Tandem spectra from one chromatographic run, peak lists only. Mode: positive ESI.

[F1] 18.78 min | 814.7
moz <- c(184.1, 185.1, 211.7, 211.7)
abundance <- c(100.0, 12.2, 11.9, 3.1)

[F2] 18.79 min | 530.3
moz <- c(73.0, 133.1, 211.9, 211.9, 212.0, 212.0, 257.2, 291.2, 303.5, 313.3, 359.2, 485.3, 495.4, 530.4)
abundance <- c(7.0, 6.1, 20.9, 18.5, 100.0, 43.1, 6.6, 9.7, 11.2, 7.9, 26.7, 16.9, 38.8, 24.7)

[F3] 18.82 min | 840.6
moz <- c(65.2, 70.6, 102.7, 184.1, 303.5, 528.8, 533.1, 546.8, 608.7, 626.8, 644.8, 711.7, 711.8, 840.7)
abundance <- c(2.4, 2.1, 2.2, 2.4, 7.9, 22.0, 2.1, 100.0, 4.0, 3.9, 20.5, 3.2, 2.5, 2.5)

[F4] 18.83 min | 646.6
moz <- c(55.7, 77.9, 98.7, 101.5, 106.1, 141.4, 211.9, 211.9, 211.9, 212.0, 303.5, 324.4, 415.7, 511.0)
abundance <- c(4.5, 5.4, 4.7, 4.5, 4.9, 4.8, 7.2, 7.3, 47.8, 100.0, 10.5, 4.8, 4.6, 4.9)

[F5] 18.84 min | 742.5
moz <- c(62.5, 67.8, 83.5, 88.5, 139.1, 468.4, 469.4, 510.8, 528.8, 528.8, 546.8, 553.5, 608.7, 712.9)
abundance <- c(2.7, 2.7, 2.6, 2.4, 2.7, 10.1, 5.6, 3.8, 62.4, 3.9, 100.0, 4.0, 3.9, 5.1)

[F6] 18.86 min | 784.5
moz <- c(57.1, 77.8, 86.2, 129.0, 184.1, 208.0, 211.9, 211.9, 211.9, 211.9, 212.0, 212.0, 388.5, 591.4)
abundance <- c(6.2, 5.8, 5.5, 5.4, 5.6, 11.8, 24.3, 36.3, 34.0, 100.0, 82.1, 8.7, 5.9, 5.9)

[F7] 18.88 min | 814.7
moz <- c(184.1, 185.1, 211.9, 211.9, 211.9, 211.9, 212.0)
abundance <- c(100.0, 11.5, 2.2, 3.2, 3.1, 12.9, 4.4)

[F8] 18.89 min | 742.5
moz <- c(71.8, 131.5, 303.5, 468.4, 469.4, 506.8, 510.8, 528.8, 546.7, 546.8, 608.7, 712.9)
abundance <- c(2.2, 2.2, 10.5, 7.9, 8.8, 3.5, 3.8, 64.5, 3.3, 100.0, 2.4, 7.4)

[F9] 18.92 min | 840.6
moz <- c(62.3, 65.2, 77.2, 101.6, 112.7, 115.2, 128.5, 514.1, 528.8, 546.8, 608.7, 626.8, 644.8, 712.6)
abundance <- c(2.5, 2.2, 2.5, 2.5, 2.3, 2.2, 2.7, 2.7, 17.2, 100.0, 4.4, 12.8, 27.0, 10.1)

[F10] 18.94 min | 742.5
moz <- c(86.1, 112.1, 211.9, 211.9, 211.9, 212.0, 468.4, 469.4, 510.8, 524.8, 528.8, 546.8, 626.8, 644.8)
abundance <- c(2.7, 2.7, 17.7, 15.3, 42.2, 31.7, 3.6, 3.5, 9.0, 2.8, 73.4, 100.0, 4.6, 2.9)

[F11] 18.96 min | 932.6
moz <- c(71.6, 122.9, 153.4, 184.1, 211.9, 211.9, 211.9, 211.9, 449.2, 510.9, 540.8, 596.7)
abundance <- c(3.8, 3.6, 4.0, 4.1, 5.9, 17.8, 16.7, 100.0, 4.2, 4.0, 17.1, 4.2)

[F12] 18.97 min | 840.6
moz <- c(65.2, 65.2, 84.5, 124.7, 131.8, 184.1, 403.7, 506.8, 528.8, 546.8, 549.3, 626.8, 644.8, 711.6)
abundance <- c(2.4, 2.1, 2.4, 2.2, 2.6, 3.3, 2.3, 2.3, 20.3, 100.0, 2.2, 11.9, 28.4, 8.0)

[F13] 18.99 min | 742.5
moz <- c(67.8, 70.8, 78.6, 99.2, 307.1, 506.8, 510.8, 524.8, 528.8, 546.8, 608.7, 626.8, 644.8, 712.9)
abundance <- c(2.5, 2.3, 2.5, 2.8, 2.4, 2.8, 10.0, 2.7, 67.2, 100.0, 5.1, 3.3, 2.8, 4.2)

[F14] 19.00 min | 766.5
moz <- c(109.1, 173.1, 303.5, 465.4, 467.4, 493.4, 495.4, 577.5, 712.8)
abundance <- c(2.1, 4.8, 2.8, 27.9, 58.1, 100.0, 24.2, 67.3, 2.5)

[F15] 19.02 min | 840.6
moz <- c(63.2, 100.6, 211.9, 211.9, 211.9, 212.0, 212.0, 366.1, 528.8, 546.8, 626.8, 644.8, 711.1, 840.7)
abundance <- c(2.3, 2.2, 2.2, 11.6, 31.2, 33.8, 2.3, 2.5, 24.2, 100.0, 14.7, 22.6, 2.5, 4.4)

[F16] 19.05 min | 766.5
moz <- c(65.1, 77.4, 95.1, 173.1, 303.5, 465.4, 467.4, 493.4, 495.4, 532.2, 577.5, 651.5, 665.3, 713.0)
abundance <- c(2.7, 2.2, 2.3, 3.0, 8.0, 31.8, 54.5, 100.0, 19.2, 2.1, 68.8, 2.1, 2.1, 4.0)

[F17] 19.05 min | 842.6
moz <- c(84.9, 111.3, 150.3, 184.1, 211.9, 211.9, 212.0, 212.0, 514.0, 618.1, 649.9, 759.1, 793.0, 814.5)
abundance <- c(5.8, 4.5, 4.4, 19.3, 6.3, 21.1, 100.0, 29.9, 4.3, 4.5, 5.2, 4.6, 4.4, 4.5)

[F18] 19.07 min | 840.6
moz <- c(146.3, 303.5, 333.0, 386.2, 435.3, 528.8, 546.8, 608.7, 626.8, 630.9, 644.8, 712.7, 723.0, 840.7)
abundance <- c(2.2, 9.6, 2.3, 2.1, 2.0, 18.4, 100.0, 2.8, 14.4, 2.2, 27.2, 5.3, 2.2, 7.9)

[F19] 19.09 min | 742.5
moz <- c(64.9, 69.5, 77.0, 303.5, 369.0, 506.8, 510.8, 524.8, 528.8, 546.7, 546.8, 608.7, 626.8, 712.9)
abundance <- c(2.9, 2.7, 2.9, 14.3, 2.7, 3.2, 9.6, 4.0, 65.6, 3.4, 100.0, 3.8, 3.3, 10.5)

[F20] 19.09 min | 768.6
moz <- c(66.5, 117.0, 128.6, 211.9, 212.0, 212.0, 303.5, 374.2, 469.4, 494.4, 495.4, 579.5, 658.2, 750.9)
abundance <- c(3.9, 4.7, 4.1, 4.6, 100.0, 15.8, 13.8, 5.3, 4.3, 6.5, 7.9, 8.2, 4.6, 3.9)

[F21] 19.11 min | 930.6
moz <- c(65.9, 67.3, 119.4, 134.1, 211.9, 211.9, 212.0, 236.1, 303.5, 322.4, 378.7, 719.7, 761.4)
abundance <- c(5.2, 4.9, 4.0, 4.2, 18.2, 100.0, 46.1, 4.4, 12.8, 5.5, 6.0, 5.4, 4.6)

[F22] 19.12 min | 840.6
moz <- c(70.7, 70.9, 77.3, 83.9, 483.1, 528.8, 546.8, 608.7, 626.8, 644.8, 712.8, 729.3, 840.7)
abundance <- c(2.0, 2.3, 2.2, 2.2, 2.1, 20.6, 100.0, 4.4, 9.5, 22.8, 8.9, 2.0, 3.5)

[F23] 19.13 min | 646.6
moz <- c(65.0, 67.8, 70.6, 94.8, 98.3, 185.1, 268.3, 269.2, 303.5, 361.3, 536.5, 581.1, 624.1, 646.6)
abundance <- c(4.2, 3.3, 3.0, 3.7, 3.2, 3.6, 15.3, 5.0, 10.2, 100.0, 3.3, 3.4, 2.9, 3.1)

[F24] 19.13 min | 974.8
moz <- c(67.4, 71.5, 75.5, 82.6, 89.5, 93.5, 147.4, 201.2, 211.9, 211.9, 212.0, 303.5, 374.5, 429.5)
abundance <- c(5.9, 7.3, 5.3, 5.1, 5.2, 5.2, 5.7, 5.8, 7.1, 74.7, 100.0, 24.5, 6.2, 5.3)

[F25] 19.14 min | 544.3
moz <- c(56.3, 70.9, 71.0, 104.5, 131.8, 138.1, 140.0, 143.8, 211.8, 211.8, 257.1, 303.5, 349.7, 416.2)
abundance <- c(5.2, 5.2, 4.9, 5.9, 4.8, 4.8, 5.0, 4.8, 100.0, 45.8, 6.1, 18.8, 5.2, 5.4)

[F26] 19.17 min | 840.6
moz <- c(62.5, 120.5, 528.8, 546.8, 608.7, 626.8, 644.8, 678.9, 712.9, 828.7, 840.7)
abundance <- c(2.1, 2.0, 21.1, 100.0, 7.4, 9.8, 25.0, 2.1, 7.4, 2.4, 12.7)

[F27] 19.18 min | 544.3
moz <- c(65.1, 65.2, 70.8, 77.3, 81.0, 88.8, 95.2, 128.9, 175.0, 211.8, 211.8, 303.5, 330.7, 357.1)
abundance <- c(6.7, 6.6, 7.5, 7.1, 6.0, 5.8, 6.0, 6.2, 6.1, 100.0, 69.1, 12.7, 5.7, 6.2)

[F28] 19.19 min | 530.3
moz <- c(65.7, 89.1, 133.1, 165.1, 211.9, 211.9, 212.0, 291.2, 303.5, 313.3, 359.2, 485.3, 495.4, 530.4)
abundance <- c(5.3, 5.9, 6.8, 6.4, 9.4, 100.0, 36.7, 7.3, 20.8, 9.1, 25.9, 8.4, 25.9, 19.5)

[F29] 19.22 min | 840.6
moz <- c(83.0, 528.8, 546.8, 608.7, 626.8, 644.8, 712.4, 840.7)
abundance <- c(2.0, 21.7, 100.0, 3.3, 10.3, 27.2, 5.6, 12.0)

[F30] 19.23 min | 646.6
moz <- c(73.2, 74.6, 81.6, 101.1, 103.9, 194.3, 211.9, 211.9, 211.9, 211.9, 211.9, 212.0, 361.3, 646.6)
abundance <- c(4.8, 4.7, 4.6, 4.9, 5.3, 4.7, 8.1, 5.9, 7.5, 18.2, 30.2, 100.0, 64.0, 8.4)

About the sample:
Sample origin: Saccharomyces cerevisiae
Mass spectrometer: Q Exactive
Material: yeast lipid extract spiked with target lipid standards
Method: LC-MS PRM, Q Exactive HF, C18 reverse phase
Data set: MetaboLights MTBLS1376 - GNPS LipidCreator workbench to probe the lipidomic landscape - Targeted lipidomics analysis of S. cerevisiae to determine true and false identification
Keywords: GNPS Metabolomics MetaboLights
Accession: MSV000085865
